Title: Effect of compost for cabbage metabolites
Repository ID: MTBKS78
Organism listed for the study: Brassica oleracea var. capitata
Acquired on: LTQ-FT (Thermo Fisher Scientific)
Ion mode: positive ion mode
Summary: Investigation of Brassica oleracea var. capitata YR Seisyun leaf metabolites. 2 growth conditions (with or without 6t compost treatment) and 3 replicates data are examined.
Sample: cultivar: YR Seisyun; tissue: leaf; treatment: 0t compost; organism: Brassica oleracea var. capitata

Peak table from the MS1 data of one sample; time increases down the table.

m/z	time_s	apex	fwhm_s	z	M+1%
266.232	1536	4.7e4	178	-	-
978.323	1545	5.6e4	16	1	60
469.353	1547	5.8e4	172	-	-
235.180	1552	3.6e5	12	-	-
707.217	1564	4.2e4	22	-	-
235.176	1578	6.3e4	47	-	-
235.180	1580	3.5e5	26	-	-
235.180	1592	3.7e5	31	-	-
810.373	1592	5.1e4	1078	-	-
737.228	1601	2.6e5	11	1	45
978.323	1601	6.9e4	7	1	63
236.184	1613	6.7e4	16	-	-
235.180	1623	3.6e5	11	1	22
266.232	1625	4.6e4	47	-	-
810.874	1625	4.2e4	1555	-	-
810.415	1671	2.5e5	1764	-	-
540.946	1683	6.8e4	276	-	-
469.353	1692	5.9e4	72	-	-
377.041	1695	9.5e4	185	-	-
810.899	1695	5.1e4	203	-	-
236.184	1704	7.7e4	62	-	-
266.232	1709	4.5e4	133	-	-
811.418	1713	1.0e5	1645	-	-
235.180	1716	3.8e5	101	-	-
236.184	1723	8.1e4	34	-	-
609.270	1734	6.1e4	890	-	-
235.180	1736	3.7e5	18	-	-
469.353	1760	6.0e4	31	-	-
236.184	1764	8.0e4	30	-	-
378.039	1766	5.3e4	388	-	-
469.353	1780	6.5e4	14	-	-
609.256	1788	8.6e4	1755	-	-
235.180	1792	3.8e5	52	-	-
811.919	1800	4.6e4	111	-	-
236.184	1804	8.2e4	49	-	-
236.184	1818	7.4e4	19	-	-
235.180	1824	4.0e5	38	-	-
236.184	1832	7.7e4	22	-	-
235.180	1851	3.7e5	19	1	3
380.032	1855	1.6e5	441	-	-
469.353	1855	6.5e4	81	-	-
235.180	1865	4.0e5	22	1	21
469.353	1880	6.5e4	26	-	-
235.180	1901	4.0e5	39	1	22
1119.724	1901	1.5e5	814	1	36
469.353	1901	8.5e4	17	-	-
266.232	1903	4.7e4	153	-	-
469.353	1914	6.8e4	11	-	-
611.287	1916	4.6e4	574	-	-
236.184	1919	8.1e4	11	-	-
469.353	1927	5.9e4	21	-	-
235.180	1929	4.0e5	23	-	-
540.946	1944	7.2e4	287	-	-
266.233	1950	4.1e4	6	-	-
469.353	1952	7.6e4	19	-	-
235.176	1955	6.7e4	38	-	-
235.180	1957	4.0e5	19	1	19
236.184	1959	8.3e4	26	-	-
378.039	1959	5.5e4	81	-	-
235.180	1965	3.8e5	9	-	-
1020.494	1965	4.1e4	13	1	38
235.180	1972	4.0e5	13	-	-
376.042	1972	5.1e4	627	1	23
266.232	1974	4.8e4	60	-	-
469.353	1982	7.5e4	135	1	50
266.232	1988	4.9e4	15	-	-
235.180	1991	3.8e5	12	-	-
1118.721	2001	2.0e5	814	-	-
236.184	2006	8.6e4	46	-	-
316.284	2011	2.3e5	10	1	16
316.282	2011	5.0e4	10	-	-
235.180	2013	4.0e5	23	-	-
380.032	2028	1.6e5	23	-	-
235.180	2037	4.2e5	36	-	-
236.184	2050	9.6e4	17	-	-
266.232	2050	4.2e4	80	-	-
376.042	2054	4.8e4	32	-	-
609.291	2077	4.8e4	762	-	-
318.300	2081	3.5e5	9	1	22
236.184	2081	9.7e4	49	-	-
318.297	2081	6.7e4	9	-	-
318.293	2081	5.2e4	9	1	20
380.032	2085	1.7e5	57	-	-
266.232	2085	4.3e4	38	-	-
235.180	2089	4.1e5	19	-	-
378.039	2092	5.9e4	59	-	-
378.035	2094	5.6e5	686	-	-
236.184	2107	9.4e4	44	-	-
540.946	2109	8.3e4	76	-	-
376.042	2111	5.0e4	44	-	-
810.398	2115	6.3e4	188	1	47
235.180	2117	4.0e5	9	1	3
376.043	2128	4.7e4	13	-	-
235.180	2134	4.2e5	17	-	-
379.038	2136	8.5e4	692	-	-
380.032	2142	1.7e5	48	1	20
236.184	2142	9.6e4	27	-	-
377.041	2145	1.1e5	475	-	-
235.180	2149	4.2e5	19	-	-
380.032	2149	1.7e5	13	1	21
